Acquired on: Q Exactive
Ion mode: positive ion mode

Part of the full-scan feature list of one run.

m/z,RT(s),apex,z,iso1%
361.208,494,9.1e4,-,-
462.141,494,8.4e4,-,-
378.083,494,7.8e4,-,-
324.092,494,6.5e4,-,-
400.125,495,3.9e5,1,15
326.088,495,1.9e5,-,-
265.103,495,1.8e5,-,-
212.084,495,1.5e5,-,-
472.168,495,9.8e4,-,-
163.071,495,9.7e4,-,-
326.125,495,7.4e4,-,-
761.586,495,6.7e4,-,-
438.158,495,6.3e4,-,-
331.151,495,5.2e4,-,-
325.092,495,5.2e4,-,-
241.067,495,5.1e4,-,-
313.175,495,5.1e4,-,-
170.118,495,4.5e4,-,-
232.081,497,2.8e5,-,-
214.071,497,2.3e5,-,-
248.076,497,2.0e5,-,-
178.123,497,1.7e5,-,-
344.090,497,1.5e5,-,-
321.092,497,1.4e5,-,-
292.066,497,6.3e4,-,-
479.131,497,5.3e4,-,-
371.315,497,4.9e4,-,-
313.103,497,4.4e4,-,-
413.062,498,2.7e5,-,-
245.113,498,2.4e5,-,-
294.081,498,2.3e5,-,-
178.071,498,2.1e5,-,-
411.104,498,1.6e5,-,-
186.076,498,1.6e5,-,-
340.104,498,1.2e5,-,-
390.084,498,1.1e5,-,-
463.031,498,8.2e4,-,-
410.041,498,8.1e4,-,-
369.094,498,7.9e4,-,-
285.013,498,7.7e4,-,-
187.041,498,6.7e4,-,-
259.092,498,6.6e4,-,-
189.040,498,6.5e4,-,-
786.599,498,6.3e4,-,-
215.103,498,6.3e4,-,-
345.045,498,5.5e4,-,-
393.290,498,5.3e4,-,-
227.055,498,5.2e4,-,-
143.045,500,4.2e5,-,-
391.080,500,3.9e5,-,-
442.117,500,3.5e5,1,19
98.984,500,2.8e5,-,-
337.019,500,2.8e5,-,-
305.110,500,2.5e5,-,-
378.113,500,2.4e5,-,-
227.102,500,2.3e5,-,-
276.071,500,2.0e5,-,-
244.081,500,1.3e5,-,-
458.076,500,1.2e5,-,-
382.115,500,1.2e5,-,-
362.071,500,9.9e4,-,-
386.109,500,9.6e4,-,-
319.124,500,8.9e4,-,-
171.029,500,8.7e4,-,-
450.090,500,8.6e4,-,-
408.106,500,7.5e4,-,-
407.040,500,7.4e4,-,-
129.035,500,7.4e4,-,-
242.087,500,7.1e4,-,-
412.066,500,7.0e4,-,-
429.022,500,6.7e4,-,-
481.043,500,6.6e4,-,-
352.055,500,6.6e4,-,-
356.118,500,6.5e4,-,-
217.051,500,6.4e4,-,-
328.104,500,6.1e4,-,-
342.049,500,5.4e4,-,-
376.134,500,5.3e4,-,-
155.010,500,5.3e4,-,-
476.087,500,5.3e4,-,-
189.056,500,5.1e4,-,-
140.071,500,4.9e4,-,-
440.119,500,4.9e4,-,-
332.063,501,4.9e5,-,-
275.087,501,4.6e5,-,-
319.009,501,4.2e5,-,-
162.040,501,3.5e5,-,-
295.051,501,3.4e5,1,15
441.119,501,1.9e5,-,-
235.062,501,1.7e5,-,-
263.057,501,1.7e5,-,-
239.066,501,1.5e5,-,-
284.294,501,1.5e5,-,-
279.071,501,1.5e5,-,-
328.087,501,1.4e5,-,-
488.070,501,1.2e5,-,-
472.240,501,1.2e5,-,-
334.982,501,9.9e4,-,-
119.034,501,9.9e4,-,-
455.046,501,8.2e4,-,-
160.061,501,8.1e4,-,-
159.026,501,8.0e4,-,-
200.041,501,7.6e4,-,-
339.120,501,7.2e4,-,-
416.084,501,7.2e4,-,-
260.076,501,7.1e4,-,-
247.140,501,7.1e4,-,-
154.071,501,6.8e4,-,-
315.037,501,6.4e4,-,-
140.011,501,5.7e4,-,-
128.071,501,5.5e4,-,-
176.114,501,4.7e4,-,-
244.118,501,4.5e4,-,-
400.243,501,4.5e4,-,-
277.199,501,4.4e4,-,-
223.027,501,3.9e4,-,-
349.087,503,3.7e5,-,-
333.092,503,1.9e5,-,-
336.077,503,1.6e5,-,-
172.116,503,1.6e5,-,-
224.076,503,1.6e5,-,-
438.101,503,1.2e5,-,-
280.070,503,1.2e5,-,-
399.129,503,1.1e5,-,-
190.071,503,1.1e5,-,-
471.112,503,9.3e4,-,-
181.008,503,8.3e4,-,-
393.100,503,7.1e4,-,-
230.066,503,5.7e4,-,-
208.081,503,5.6e4,-,-
156.066,503,4.7e4,-,-
93.021,503,3.8e4,-,-
472.110,504,4.1e5,1,18
447.072,504,2.5e5,-,-
235.092,504,2.5e5,-,-
410.129,504,1.4e5,-,-
216.087,504,1.3e5,-,-
446.074,504,1.2e5,-,-
233.113,504,1.2e5,-,-
471.128,504,9.7e4,-,-
666.131,504,8.4e4,-,-
463.046,504,6.3e4,-,-
306.081,504,5.6e4,-,-
245.076,504,4.2e4,-,-
189.196,506,3.7e5,-,-
201.087,506,2.2e5,-,-
102.128,506,1.5e5,-,-
318.026,506,1.5e5,-,-
183.076,506,9.4e4,-,-
153.066,506,8.8e4,-,-
142.086,506,4.7e4,-,-
325.031,507,2.2e5,-,-
332.075,507,1.3e5,-,-
200.017,507,1.3e5,-,-
269.106,507,6.6e4,-,-
192.059,507,4.5e4,-,-
322.106,509,2.3e5,-,-
297.069,509,1.7e5,-,-
266.087,509,1.4e5,-,-
230.006,509,1.4e5,-,-
376.065,509,1.4e5,-,-
308.090,509,1.1e5,-,-
346.124,509,1.1e5,-,-
291.082,509,9.8e4,-,-
130.061,509,8.5e4,-,-
287.087,509,6.1e4,-,-
320.078,510,3.9e5,-,-
293.097,510,3.3e5,-,-
231.097,510,3.2e5,-,-
277.103,510,2.8e5,-,-
166.090,510,2.3e5,-,-
401.214,510,2.1e5,-,-
195.038,510,2.0e5,-,-
295.113,510,1.8e5,-,-
291.068,510,1.7e5,-,-
358.033,510,1.4e5,-,-
244.190,510,1.2e5,-,-
341.011,510,1.1e5,-,-
301.053,510,1.0e5,-,-
377.049,510,9.5e4,-,-
231.061,510,9.0e4,-,-
298.076,510,8.7e4,-,-
273.070,510,8.4e4,-,-
433.330,510,7.6e4,-,-
354.043,510,7.6e4,-,-
303.068,510,7.5e4,-,-
309.109,510,6.8e4,-,-
358.054,510,6.7e4,-,-
202.035,511,3.9e5,-,-
366.120,511,3.3e5,-,-
160.024,511,3.3e5,-,-
213.048,511,3.2e5,-,-
307.081,511,3.2e5,-,-
178.035,511,3.1e5,-,-
278.087,511,3.0e5,-,-
162.076,511,2.3e5,-,-
329.006,511,2.2e5,-,-
312.037,511,2.1e5,-,-
319.063,511,1.8e5,-,-
248.016,511,1.8e5,-,-
